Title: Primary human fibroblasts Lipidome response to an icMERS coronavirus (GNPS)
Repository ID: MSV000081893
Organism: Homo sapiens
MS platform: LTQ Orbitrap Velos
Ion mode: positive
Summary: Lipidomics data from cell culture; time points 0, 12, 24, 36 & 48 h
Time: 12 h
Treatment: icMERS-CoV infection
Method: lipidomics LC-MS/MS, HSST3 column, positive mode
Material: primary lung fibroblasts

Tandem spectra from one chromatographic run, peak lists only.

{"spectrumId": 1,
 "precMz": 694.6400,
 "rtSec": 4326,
 "data": [[370.4009, 10000], [371.3983, 6680], [369.4083, 4985], [677.7956, 3972], [356.4255, 1552], [676.8395, 1526], [357.4054, 818], [327.3015, 805], [676.0731, 478], [566.7993, 399], [630.8804, 372], [634.6664, 336], [620.8494, 235], [618.7426, 204], [577.0361, 204], [358.3625, 204], [638.8194, 192], [606.7660, 188], [658.9024, 188], [325.2912, 169], [636.4968, 154], [685.8147, 152], [607.7667, 148], [637.9160, 143], [659.8554, 132], [595.6859, 132], [508.4970, 131], [581.7191, 126]]}

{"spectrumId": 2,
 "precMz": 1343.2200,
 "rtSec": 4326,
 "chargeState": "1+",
 "data": [[736.8180, 10000], [708.7836, 3438], [734.8922, 2585], [766.7821, 2085], [1325.4739, 2075], [722.9288, 1235], [763.0449, 828], [1137.4226, 607], [1087.2727, 533], [609.8751, 529], [1103.3156, 527], [765.9167, 482], [1192.4635, 450], [596.8804, 444], [1284.7351, 444], [1299.6288, 431], [713.7421, 423], [707.1661, 410], [1221.2411, 408], [692.7607, 395], [750.7743, 391], [637.9682, 385], [740.8525, 382], [390.2463, 377], [754.8036, 373], [1020.5525, 355], [827.4830, 340], [590.8695, 316]]}

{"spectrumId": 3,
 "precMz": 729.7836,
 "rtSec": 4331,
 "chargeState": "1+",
 "data": [[711.9076, 10000], [645.8325, 1378], [659.8281, 1282], [702.9596, 1254], [673.9103, 1208], [603.8002, 1145], [561.7356, 991], [631.8162, 991], [547.6974, 961], [533.6741, 934], [589.7328, 928], [611.8224, 921], [617.6780, 893], [575.7693, 865], [505.6086, 746], [519.7355, 737], [379.4628, 729], [351.4052, 710], [407.5023, 681], [365.4214, 644], [712.7705, 563], [337.4019, 542], [710.8601, 535], [671.7424, 424], [207.1727, 418], [165.1952, 403], [655.7965, 392], [610.7950, 382]]}

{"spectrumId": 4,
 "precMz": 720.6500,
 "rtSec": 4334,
 "data": [[184.0730, 10000], [300.3257, 3561], [356.3868, 3283], [338.3767, 2475], [352.2335, 1139], [565.6431, 893], [351.2323, 882], [674.7479, 654], [564.6446, 652], [298.3110, 583], [97.1014, 578], [353.2427, 502], [201.0992, 496], [123.1166, 492], [608.6490, 474], [177.1478, 469], [547.6835, 463], [687.4483, 447], [341.3589, 435], [345.8237, 428], [189.0766, 411], [115.9144, 392], [622.9319, 387], [146.0476, 376]]}

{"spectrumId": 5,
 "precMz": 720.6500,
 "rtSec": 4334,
 "data": [[370.4087, 10000], [703.8004, 5493], [371.3947, 5386], [369.3757, 4573], [702.8411, 2563], [300.3632, 811], [353.2966, 802], [579.6555, 593], [352.3225, 531], [701.8896, 499], [660.7906, 481], [184.1486, 396], [351.3085, 359], [674.7988, 299], [524.6355, 294], [685.9060, 278], [566.6514, 247], [704.5145, 188], [605.6857, 187], [372.3531, 178], [686.9370, 177], [648.8420, 153], [407.6775, 147], [662.7292, 144], [676.7600, 140], [450.6685, 139], [590.2292, 138], [688.9431, 133]]}

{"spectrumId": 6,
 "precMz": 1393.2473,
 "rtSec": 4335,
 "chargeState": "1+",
 "data": [[1376.5757, 10000], [1334.5012, 6314], [783.9276, 5575], [766.7275, 5119], [1320.3685, 4921], [1375.7297, 4408], [767.9077, 3879], [786.7256, 3836], [765.8428, 3469], [1377.5042, 3236], [1331.6793, 3078], [769.8799, 3037], [790.9619, 2714], [555.5206, 2698], [1261.3456, 2567], [791.9188, 2419], [817.0197, 2277], [785.9237, 2222], [739.9798, 2157], [758.8049, 2124], [1232.4164, 1971], [785.3119, 1957], [1318.8431, 1930], [1000.8081, 1922], [1332.6667, 1832], [1262.4818, 1773], [618.6429, 1743], [1314.8036, 1718]]}

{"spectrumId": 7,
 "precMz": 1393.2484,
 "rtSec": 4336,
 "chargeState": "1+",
 "data": [[1375.4093, 10000], [766.9360, 6149], [1333.4451, 6065], [765.8008, 5256], [791.0515, 2940], [764.8774, 2047], [793.0660, 1890], [1376.5522, 1865], [784.9263, 1786], [788.8241, 1703], [782.8787, 1702], [767.8927, 1670], [1315.2404, 1593], [1347.8719, 1563], [1330.5724, 1485], [1065.2506, 1443], [1261.8917, 1348], [738.4603, 1346], [1246.3848, 1325], [813.9236, 1310], [1358.5504, 1282], [1373.0450, 1247], [781.7626, 1210], [736.9149, 1197], [756.9145, 1184], [817.0876, 1145], [1264.5875, 1126], [724.7006, 1029]]}

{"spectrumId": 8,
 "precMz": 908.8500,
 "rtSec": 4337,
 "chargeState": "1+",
 "data": [[607.6597, 10000], [606.6884, 7920], [608.6691, 3608], [609.6534, 3357], [635.7031, 2639], [605.6945, 2358], [579.6252, 1866], [634.6961, 1836], [891.9619, 1392], [578.6348, 1158], [581.7394, 793], [580.6428, 788], [891.0803, 596], [792.0446, 503], [633.7218, 453], [552.6057, 433], [577.6287, 379], [637.6858, 344], [553.6223, 324], [636.6501, 286], [551.6508, 248], [663.7319, 237], [852.9048, 181], [890.0343, 156], [662.7498, 131], [610.4274, 112]]}

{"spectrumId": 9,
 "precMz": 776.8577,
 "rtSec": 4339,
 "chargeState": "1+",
 "data": [[759.9618, 10000], [759.1309, 2964], [758.1633, 549], [392.4308, 549], [370.3945, 436], [197.1549, 203], [385.3763, 173], [300.3675, 170], [169.1204, 158], [195.1920, 145], [183.2187, 142], [184.1315, 130], [211.2694, 129], [520.7491, 126], [155.1247, 123], [167.1432, 118], [741.9398, 114], [181.1943, 109], [225.1544, 101], [521.6862, 101], [716.8102, 100]]}

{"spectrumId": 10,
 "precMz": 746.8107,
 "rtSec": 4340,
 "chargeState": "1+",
 "data": [[729.8773, 10000], [605.6095, 8703], [728.8462, 6889], [370.3959, 2053], [183.9972, 2052], [711.8955, 1433], [371.3822, 951], [710.9507, 950], [688.7438, 865], [284.2350, 765], [686.8344, 725], [547.4551, 719], [702.8352, 625], [717.0466, 520], [718.8829, 481], [718.0261, 474], [716.0170, 435], [379.3893, 431], [477.5140, 425], [648.8588, 420], [478.5467, 415], [476.6824, 360], [670.7188, 324], [519.6201, 314], [606.7791, 293], [520.7114, 290], [690.9152, 287], [408.4506, 282]]}

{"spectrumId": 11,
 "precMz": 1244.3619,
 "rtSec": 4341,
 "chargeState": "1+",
 "data": [[636.7001, 10000], [608.6685, 9380], [352.3929, 1792], [324.3623, 991], [296.3304, 931], [618.6884, 886], [590.6590, 790], [356.3872, 155], [380.4247, 141], [328.3576, 108]]}

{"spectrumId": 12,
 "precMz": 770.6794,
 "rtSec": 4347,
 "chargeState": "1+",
 "data": [[638.8466, 10000], [639.8574, 7993], [369.4094, 7847], [637.8486, 2898], [753.8333, 2786], [752.9768, 2507], [751.9506, 1414], [629.7013, 1219], [637.0211, 385], [712.7740, 332], [630.7081, 201], [474.5380, 196], [640.9125, 189], [711.6162, 170], [574.8799, 155], [729.0054, 142], [740.9493, 140], [714.9155, 136], [377.4489, 128], [518.8417, 128], [502.7404, 125], [627.8316, 123], [419.4603, 120], [490.7228, 118], [629.0333, 115], [560.6611, 115], [370.3775, 115], [668.9445, 112]]}

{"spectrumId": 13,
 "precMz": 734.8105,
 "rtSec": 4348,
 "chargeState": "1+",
 "data": [[717.8916, 10000], [716.9377, 2010], [184.0744, 809], [715.8848, 467], [300.3693, 228], [688.8842, 216], [718.6539, 151], [412.4554, 148], [674.9274, 136], [699.0524, 132], [580.7946, 110], [699.9636, 110], [466.6970, 108], [367.3391, 102]]}

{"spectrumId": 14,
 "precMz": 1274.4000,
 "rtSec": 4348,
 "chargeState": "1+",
 "data": [[637.7050, 10000], [636.7010, 4954], [638.7081, 4878], [324.3620, 207], [619.6945, 206], [352.3929, 185], [353.3974, 156], [325.3665, 125], [618.6891, 125], [620.6974, 123]]}

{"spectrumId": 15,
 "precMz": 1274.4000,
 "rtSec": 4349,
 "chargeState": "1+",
 "data": [[637.8608, 10000], [636.9272, 5669], [638.7982, 5044], [639.6155, 260], [619.8641, 127]]}

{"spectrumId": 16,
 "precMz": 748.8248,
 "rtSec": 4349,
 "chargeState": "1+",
 "data": [[748.8263, 10000], [184.0730, 4851], [300.3254, 2291], [272.2941, 2002], [356.3877, 1609], [296.3305, 646], [268.2996, 553], [730.8180, 543], [244.2630, 505], [381.2755, 447], [328.3569, 375], [282.3144, 367], [338.3763, 296], [240.2687, 215], [216.2319, 213], [111.1167, 209], [97.1011, 197], [95.0854, 139], [185.0771, 139], [109.1013, 136], [123.1164, 127], [426.4279, 119], [514.8253, 107], [125.1323, 103], [254.2836, 102], [457.7335, 95], [631.0983, 95], [536.6117, 94]]}

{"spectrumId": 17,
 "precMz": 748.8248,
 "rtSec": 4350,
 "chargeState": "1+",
 "data": [[381.3440, 10000], [731.8977, 7688], [730.7976, 4201], [426.5047, 1139], [300.3558, 1043], [364.3140, 875], [184.1138, 735], [688.8027, 528], [713.8760, 520], [607.7783, 456], [690.8990, 411], [692.9829, 284], [702.9462, 218], [385.2858, 210], [382.3015, 200], [552.7367, 190], [606.8781, 188], [732.8286, 176], [379.4269, 169], [706.9243, 145], [594.7415, 141]]}

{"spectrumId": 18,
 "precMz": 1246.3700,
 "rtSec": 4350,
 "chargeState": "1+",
 "data": [[609.6724, 10000], [637.7040, 9922], [638.7073, 5322], [608.6687, 5308], [636.6998, 4836], [610.6759, 4822], [352.3931, 2142], [353.3964, 1669], [296.3309, 1250], [324.3617, 1156], [325.3647, 894], [297.3341, 878], [619.6931, 836], [591.6624, 695], [618.6896, 408], [590.6582, 364], [620.6976, 345], [354.3997, 334], [592.6639, 309], [357.3917, 225], [356.3900, 127], [298.3361, 123], [300.3264, 116], [326.3682, 108], [1159.5840, 107], [301.3295, 105], [328.3584, 105]]}

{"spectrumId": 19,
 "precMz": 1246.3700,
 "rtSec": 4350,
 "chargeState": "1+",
 "data": [[637.8500, 10000], [609.8234, 8682], [638.8300, 5229], [608.8560, 4819], [636.8600, 4639], [610.7872, 4055], [611.5237, 171], [639.8517, 141], [591.8713, 101]]}

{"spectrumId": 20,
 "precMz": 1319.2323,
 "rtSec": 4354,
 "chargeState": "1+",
 "data": [[737.8325, 10000], [1302.5601, 8809], [736.9283, 8390], [709.7040, 5568], [708.8037, 3180], [1260.4048, 2347], [680.8145, 1696], [681.7509, 1516], [694.8197, 1434], [693.7506, 1355], [695.8137, 1270], [1303.5043, 1204], [1301.5096, 1193], [1232.6066, 1147], [1274.5035, 1003], [715.7312, 990], [1290.7393, 876], [1291.7505, 779], [1284.4298, 747], [1052.1233, 678], [1246.4629, 674], [713.8662, 655], [669.7734, 647], [1288.1808, 617], [710.6629, 566], [884.0051, 497], [1261.7883, 488], [1231.5861, 475]]}

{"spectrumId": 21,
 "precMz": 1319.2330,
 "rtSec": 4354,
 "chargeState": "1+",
 "data": [[736.7744, 10000], [708.7681, 5210], [1301.4685, 3877], [680.8091, 1213], [694.8810, 833], [1302.4847, 784], [1259.4766, 759], [709.7661, 676], [692.7853, 593], [1260.4972, 520], [714.8521, 513], [1261.5657, 512], [1231.5463, 502], [1283.5646, 483], [1289.0366, 474], [713.8326, 428], [681.8329, 427], [723.0581, 407], [737.7240, 383], [711.9979, 360], [666.8050, 346], [1287.5034, 345], [1241.5538, 337], [696.9354, 328], [710.8190, 326], [668.9662, 318], [678.7177, 294], [667.8292, 287]]}

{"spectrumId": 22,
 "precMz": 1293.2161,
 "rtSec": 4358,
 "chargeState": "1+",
 "data": [[1275.4752, 10000], [1287.9073, 9666], [1233.3940, 5964], [709.7646, 2284], [1041.8771, 1786], [710.8561, 1389], [1070.7142, 1324], [1219.4421, 1172], [666.6588, 1110], [1229.3231, 1086], [1276.5251, 1032], [1221.5864, 949], [1248.5336, 945], [1084.0587, 900], [654.8441, 895], [668.7238, 875], [1208.5037, 836], [1261.3441, 801], [377.6775, 787], [1014.0177, 754], [1060.3121, 752], [857.6821, 750], [1081.9756, 706], [703.5844, 666], [711.4919, 658], [572.6302, 656], [1115.1519, 635], [1220.1158, 633]]}

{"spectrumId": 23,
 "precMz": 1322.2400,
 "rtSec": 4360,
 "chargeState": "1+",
 "data": [[695.7598, 10000], [1304.1497, 9804], [694.8162, 7909], [736.8768, 4049], [1304.9397, 3436], [711.8000, 3392], [1286.6274, 3268], [1280.9558, 3192], [1262.5236, 3057], [696.8207, 2779], [1263.5162, 2098], [1082.7069, 2083], [598.4526, 1994], [1287.8615, 1955], [738.8257, 1931], [708.8590, 1740], [997.4277, 1655], [1248.4661, 1626], [1264.6759, 1433], [1177.9276, 1404], [802.1401, 1396], [1305.5735, 1347], [1146.2255, 1325], [739.8273, 1292], [1209.5813, 1234], [998.0609, 1180], [1144.6666, 1168], [1030.4485, 1152]]}

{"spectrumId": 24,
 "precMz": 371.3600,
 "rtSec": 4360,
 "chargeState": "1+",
 "data": [[245.2761, 10000], [244.2562, 9167], [259.3075, 7496], [216.1608, 6984], [260.3267, 5692], [289.3580, 5650], [217.1772, 4871], [288.3619, 4302], [315.3771, 4029], [176.1342, 3433], [231.2298, 3210], [190.1891, 3180], [206.1720, 3087], [136.1423, 3053], [234.2619, 2988], [147.1865, 2825], [161.1965, 2667], [202.2574, 2466], [135.1452, 2359], [148.1652, 2355], [248.2629, 2303], [235.2925, 2178], [177.1899, 2150], [149.1725, 2148], [205.2442, 2074], [189.2137, 2017], [286.3406, 2013], [243.2616, 1899]]}

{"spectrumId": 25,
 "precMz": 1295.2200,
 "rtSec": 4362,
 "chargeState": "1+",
 "data": [[1277.2955, 10000], [1043.0266, 7517], [1043.9191, 6326], [1278.3984, 5499], [1236.2920, 4163], [1235.2692, 3978], [1251.2520, 3890], [670.5654, 3122], [1249.7456, 3018], [768.9653, 3006], [680.8595, 2721], [736.7495, 2694], [1259.3473, 2664], [1139.3914, 2522], [788.8186, 2402], [992.4817, 2382], [1195.4253, 2215], [734.8727, 2174], [1262.4110, 2045], [1126.4742, 2023], [1062.9528, 1989], [1149.2577, 1987], [706.7131, 1886], [1129.7550, 1832], [990.9458, 1667], [709.9979, 1615], [1192.0798, 1580], [1263.4520, 1554]]}

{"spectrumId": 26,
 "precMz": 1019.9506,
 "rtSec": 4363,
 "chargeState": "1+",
 "data": [[369.3946, 10000], [651.7618, 5830], [737.8389, 4788], [731.8766, 3188], [689.7423, 2639], [1002.1915, 2452], [649.7275, 2417], [743.9340, 1953], [697.9083, 1869], [717.8816, 1427], [723.9225, 1414], [703.8724, 1376], [757.8992, 1216], [663.8245, 1014], [691.8915, 858], [811.9005, 787], [799.8938, 693], [367.4059, 637], [363.4228, 615], [635.7401, 596], [637.8281, 595], [677.8478, 530], [963.9576, 522], [825.9232, 517], [655.8356, 490], [623.8470, 469], [745.8696, 467], [705.8722, 442]]}

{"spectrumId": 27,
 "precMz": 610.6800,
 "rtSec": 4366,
 "data": [[610.6845, 10000], [591.9529, 3241], [592.9415, 251]]}

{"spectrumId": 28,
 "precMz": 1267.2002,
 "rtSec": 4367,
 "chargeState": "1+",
 "data": [[1249.4072, 10000], [1182.5879, 2144], [1250.5243, 1799], [639.6765, 1705], [638.8682, 1648], [1207.4318, 1513], [1036.7299, 1167], [1012.5160, 933], [1179.5624, 920], [1231.3309, 915], [1210.4968, 908], [518.5960, 849], [1219.3093, 792], [625.5701, 751], [682.6757, 722], [1098.4288, 721], [683.5441, 720], [680.9287, 710], [664.8457, 702], [1175.3405, 684], [655.8539, 653], [640.7009, 641], [652.6038, 640], [1165.3665, 631], [1025.2625, 626], [666.8312, 615], [916.3864, 604], [334.3554, 592]]}

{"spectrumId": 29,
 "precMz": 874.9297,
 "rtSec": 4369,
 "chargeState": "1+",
 "data": [[839.9747, 10000], [858.0145, 2864], [857.0211, 2218], [822.0303, 1107], [575.6314, 598], [801.0728, 533], [601.5975, 489], [840.6287, 378], [577.6392, 342], [538.7366, 259], [603.7534, 196], [814.9353, 188], [519.7085, 122], [841.3463, 121], [816.8319, 118], [689.8912, 116]]}

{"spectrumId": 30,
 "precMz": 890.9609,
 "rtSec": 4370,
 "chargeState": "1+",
 "data": [[890.9717, 10000], [872.9601, 827], [109.1011, 609], [184.0732, 586], [324.3364, 494], [267.2692, 438], [95.0854, 432], [591.5382, 414], [123.1173, 414], [97.1009, 358], [296.3063, 341], [310.1889, 285], [129.9813, 279], [318.3771, 277], [782.4112, 250], [255.0878, 243], [828.1501, 231], [495.1985, 226], [191.0756, 220], [792.5033, 217], [425.8475, 211], [413.9507, 209]]}

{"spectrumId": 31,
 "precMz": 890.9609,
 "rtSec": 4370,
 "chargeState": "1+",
 "data": [[874.0616, 10000], [873.1093, 6726], [856.0217, 5360], [838.0792, 1728], [591.7400, 1726], [872.1508, 895], [830.8152, 641], [855.0728, 551], [595.8330, 521], [603.5947, 515], [593.6279, 506], [606.8693, 489], [874.7507, 485], [816.0299, 484], [605.7247, 473], [617.7363, 441], [567.8271, 399], [563.7919, 390], [832.8571, 387], [622.8059, 374], [818.9696, 368], [858.8813, 355], [796.1501, 353], [814.0397, 346], [831.8550, 345], [624.9003, 342], [623.7974, 335], [324.3683, 332]]}

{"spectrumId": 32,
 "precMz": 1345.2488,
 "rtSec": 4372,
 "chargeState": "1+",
 "data": [[1328.5350, 10000], [736.7446, 4332], [737.7662, 3201], [1286.4962, 2443], [1327.8314, 2218], [734.8174, 1676], [1310.4882, 1393], [709.8652, 1269], [1288.4099, 1228], [735.8025, 1117], [1287.3383, 1086], [1285.5272, 1001], [763.8130, 896], [1329.4586, 873], [1245.6130, 847], [1258.3397, 742], [725.9291, 722], [769.7220, 702], [762.7546, 674], [1272.1643, 644], [765.8843, 636], [597.6820, 599], [606.8154, 594], [707.8491, 591], [308.3436, 562], [741.9284, 558], [1093.2784, 548], [694.9332, 538]]}

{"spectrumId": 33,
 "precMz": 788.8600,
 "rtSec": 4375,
 "data": [[184.0731, 10000], [788.8551, 3467], [771.8298, 305], [185.0768, 273], [123.1169, 192], [109.1011, 178], [97.1012, 167], [284.2945, 159], [151.1477, 155], [111.1169, 142], [95.0854, 115], [125.0001, 111], [137.1322, 102]]}

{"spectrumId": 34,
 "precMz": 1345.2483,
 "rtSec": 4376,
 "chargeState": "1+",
 "data": [[1327.4546, 10000], [736.7847, 8150], [734.7751, 4728], [1328.5289, 3200], [740.8788, 3145], [708.7777, 2866], [739.0201, 1957], [709.7308, 1937], [1257.6289, 1811], [1285.3999, 1804], [1287.4061, 1716], [1308.9580, 1641], [737.7607, 1615], [768.9058, 1476], [739.8466, 1434], [762.8392, 1376], [820.4138, 1330], [710.6746, 1275], [767.7214, 1251], [1175.6455, 1155], [711.7538, 1150], [1301.5215, 1129], [1286.1676, 1061], [696.7424, 1055], [1299.6511, 1034], [1059.8940, 1016], [1292.3940, 968], [1243.3362, 959]]}

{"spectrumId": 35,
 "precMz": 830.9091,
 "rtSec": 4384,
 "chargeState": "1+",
 "data": [[813.9836, 10000], [812.9583, 9791], [796.0149, 4416], [732.9001, 4112], [689.7369, 1869], [775.0457, 1205], [772.9656, 1202], [789.0179, 1118], [794.9448, 1083], [184.0402, 928], [799.0254, 919], [574.8309, 784], [770.9497, 729], [592.7344, 560], [562.7571, 537], [796.9515, 491], [193.1216, 487], [564.7275, 459], [550.7779, 455], [578.7849, 437], [747.0273, 421], [803.1104, 381], [561.6316, 369], [522.6995, 367], [546.7888, 355], [773.9955, 332], [284.3221, 325], [690.9087, 314]]}

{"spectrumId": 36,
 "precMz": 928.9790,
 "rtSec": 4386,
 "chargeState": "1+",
 "data": [[912.0656, 10000], [913.0919, 8047], [895.1185, 1955], [894.1166, 1633], [870.0698, 1002], [874.1057, 601], [856.2581, 487], [885.1700, 427], [872.1537, 419], [871.0540, 398], [896.2119, 396], [873.1115, 367], [627.8723, 366], [645.9247, 366], [854.0845, 354], [898.1263, 324], [606.7451, 301], [630.7869, 296], [605.7563, 295], [608.7640, 272], [628.7203, 269], [887.2495, 264], [897.1199, 257], [869.3682, 251], [656.6929, 242], [842.1626, 213], [852.0686, 209], [902.1969, 206]]}

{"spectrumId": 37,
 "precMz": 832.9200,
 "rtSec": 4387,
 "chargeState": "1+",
 "data": [[816.0411, 10000], [815.0933, 8605], [798.0527, 1672], [355.1252, 1251], [576.7625, 1072], [814.4175, 856], [735.0336, 759], [797.2715, 726], [520.7086, 635], [774.9420, 506], [801.0024, 487], [772.9567, 478], [548.6724, 455], [356.3800, 422], [538.7938, 416], [580.4943, 411]]}

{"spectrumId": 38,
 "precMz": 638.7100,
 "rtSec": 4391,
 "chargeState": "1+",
 "data": [[619.9724, 10000], [620.9075, 753]]}

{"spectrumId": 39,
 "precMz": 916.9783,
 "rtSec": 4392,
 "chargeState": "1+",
 "data": [[882.0626, 10000], [900.0979, 2908], [899.1392, 2539], [864.1542, 1007], [881.0350, 474], [898.4192, 397], [843.0753, 307], [883.1093, 304], [592.7198, 257], [857.1672, 150], [859.0902, 145], [824.0991, 134], [594.8130, 106], [885.1244, 103], [574.6697, 102]]}

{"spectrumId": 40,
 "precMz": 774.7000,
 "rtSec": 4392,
 "data": [[184.0730, 10000], [745.8333, 1259], [123.1165, 697], [109.1010, 601], [95.0853, 535], [746.8369, 395], [97.1015, 358], [743.8184, 325], [505.5524, 301], [111.1161, 298], [756.8065, 247], [478.5316, 224], [110.1044, 214], [311.3152, 211], [125.1321, 199], [744.8065, 197], [124.1203, 190], [151.1485, 185], [644.5707, 184], [477.5265, 178], [137.1317, 177], [312.1641, 168], [755.8064, 168], [224.9440, 166], [448.4920, 162], [520.5843, 161], [199.9679, 158], [576.9288, 157]]}

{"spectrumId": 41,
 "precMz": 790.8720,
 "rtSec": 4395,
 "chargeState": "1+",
 "data": [[773.9373, 10000], [773.0125, 4879], [605.6726, 1769], [534.6910, 1534], [356.4096, 809], [300.3566, 717], [592.7307, 712], [535.7703, 546], [772.0492, 541], [756.0125, 456], [730.8848, 444], [184.1272, 289]]}

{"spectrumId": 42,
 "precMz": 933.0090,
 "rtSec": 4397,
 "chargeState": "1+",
 "data": [[916.1301, 10000], [898.1882, 6177], [915.2871, 4807], [605.7603, 3723], [633.7006, 3032], [577.6327, 2563], [659.8104, 1929], [880.1943, 1552], [631.7156, 1246], [687.8184, 1132], [914.3702, 900], [661.7958, 813], [897.0011, 531], [603.6734, 529], [858.0967, 488], [857.2573, 323], [549.7512, 303], [872.3882, 294], [635.7615, 253], [900.9536, 237], [899.2346, 237], [604.6597, 230], [873.1116, 228], [870.2068, 223], [860.2169, 207], [873.8674, 206], [856.6006, 200], [875.0255, 197]]}

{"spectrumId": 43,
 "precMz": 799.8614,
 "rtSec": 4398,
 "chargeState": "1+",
 "data": [[781.9545, 10000], [547.4891, 1322], [673.8870, 1241], [561.7296, 1231], [533.6743, 1172], [715.9832, 1126], [729.9246, 1066], [645.8870, 1064], [519.6556, 1043], [603.8418, 987], [782.9905, 950], [589.8034, 925], [743.9824, 892], [659.8817, 872], [631.8428, 857], [668.9032, 804], [687.9015, 773], [505.6995, 733], [617.8228, 703], [463.6773, 700], [491.5838, 641], [701.9690, 606], [575.7298, 566], [667.9299, 528], [559.7676, 528], [531.3696, 521], [739.7432, 515], [517.5820, 513]]}

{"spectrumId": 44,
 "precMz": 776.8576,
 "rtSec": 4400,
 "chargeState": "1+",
 "data": [[759.9530, 10000], [758.9667, 3710], [300.3484, 2570], [272.3417, 1056], [409.4643, 515], [356.4244, 511], [392.4082, 409], [730.8815, 360], [282.3539, 212]]}

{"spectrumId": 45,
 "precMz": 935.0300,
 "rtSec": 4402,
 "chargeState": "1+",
 "data": [[917.0717, 10000], [900.0913, 1038], [918.0630, 896], [899.0862, 787], [661.6615, 488], [663.7587, 394], [635.8054, 389], [633.6586, 378], [605.7126, 305], [879.7515, 287], [577.7285, 214], [689.8101, 187], [882.2228, 150], [607.7385, 140], [749.3779, 118], [479.6647, 113], [606.7048, 111], [886.1316, 108], [634.6431, 106], [551.6553, 100]]}

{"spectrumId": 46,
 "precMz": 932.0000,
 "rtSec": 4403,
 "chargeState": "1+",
 "data": [[915.0702, 10000], [914.1204, 6900], [897.1067, 5948], [913.3940, 1504], [632.7143, 1167], [896.0890, 973], [879.1278, 857], [871.9663, 822], [604.6940, 697], [899.8832, 655], [630.7113, 602], [631.7703, 543], [874.0258, 529], [876.0613, 494], [607.8190, 481], [898.0686, 398], [367.4519, 385], [606.6780, 367], [858.0500, 358], [871.3170, 328], [659.7002, 326], [576.7955, 326], [629.8234, 326], [521.5839, 313], [855.1919, 303], [844.1058, 285], [662.7156, 281], [664.9060, 279]]}

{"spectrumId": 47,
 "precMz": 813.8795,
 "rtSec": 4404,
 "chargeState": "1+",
 "data": [[795.9718, 10000], [757.9437, 1851], [603.8385, 1418], [547.6958, 1401], [673.8464, 1400], [631.8313, 1379], [659.8315, 1370], [687.8406, 1353], [561.7338, 1342], [729.9655, 1331], [715.8904, 1263], [589.8580, 1221], [645.8096, 1208], [184.0467, 1157], [743.9885, 1055], [505.6683, 1008], [533.7124, 1008], [575.7177, 1003], [617.7803, 990], [701.9670, 947], [477.6519, 869], [449.5204, 737], [755.9740, 718], [435.4892, 685], [545.7500, 616], [407.4916, 531], [393.4692, 497], [559.7777, 433]]}

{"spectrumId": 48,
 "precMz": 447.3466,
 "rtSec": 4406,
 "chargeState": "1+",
 "data": [[289.0966, 10000], [141.0521, 5103], [307.1974, 2720], [99.0892, 864], [85.0619, 761], [431.1761, 646], [429.3600, 460], [148.9704, 402], [289.7364, 228], [430.5036, 132]]}

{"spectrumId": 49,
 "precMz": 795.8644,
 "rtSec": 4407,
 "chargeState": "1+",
 "data": [[664.7318, 10000], [132.1382, 1670], [352.3933, 1660], [646.7214, 751], [795.8529, 428], [356.3881, 200], [123.1168, 136]]}

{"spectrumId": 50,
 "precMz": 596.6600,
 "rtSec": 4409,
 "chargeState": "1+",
 "data": [[578.5878, 10000], [577.8002, 3997], [579.6490, 3531]]}

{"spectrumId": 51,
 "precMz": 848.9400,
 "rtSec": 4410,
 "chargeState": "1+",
 "data": [[830.3141, 10000], [591.9373, 3590], [535.8589, 1541], [590.9331, 1529], [534.8462, 863], [831.3641, 492]]}
